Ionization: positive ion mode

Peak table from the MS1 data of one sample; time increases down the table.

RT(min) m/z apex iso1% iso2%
12.66 427.206 3.5e1 - -
12.67 479.201 5.7e1 43 -
12.67 726.440 5.3e1 - -
12.67 645.428 4.0e1 - -
12.68 279.157 9.2e1 - -
12.68 383.161 8.9e1 50 -
12.68 615.416 5.1e1 - -
12.68 785.471 3.9e1 - -
12.68 721.272 3.6e1 - -
12.68 621.271 3.5e1 - -
12.68 547.361 6.3e1 - -
12.68 461.323 5.1e1 42 -
12.68 384.160 4.6e1 - -
12.68 284.909 3.8e1 - -
12.68 381.080 3.2e1 - -
12.69 219.992 4.3e1 - -
12.69 785.484 3.9e1 - -
12.70 613.414 7.0e1 - -
12.70 599.426 4.7e1 61 -
12.70 520.228 4.3e1 - -
12.70 441.208 4.2e1 - -
12.70 223.987 3.7e1 - -
12.70 707.284 3.6e1 - -
12.71 478.705 4.2e1 - -
12.71 641.437 3.9e1 - -
12.71 407.259 3.4e1 - -
12.72 408.264 8.1e1 - -
12.72 140.998 5.4e1 - -
12.72 285.173 5.1e1 - -
12.72 511.343 3.7e1 - -
12.72 521.228 3.6e1 - -
12.73 613.404 8.0e1 52 -
12.73 641.289 6.4e1 40 -
12.73 803.485 4.4e1 - -
12.73 637.261 3.7e1 - -
12.74 245.880 5.7e1 - -
12.74 140.951 3.7e1 - -
12.74 707.298 5.1e1 - -
12.75 691.406 4.4e1 - -
12.75 391.273 3.7e1 - -
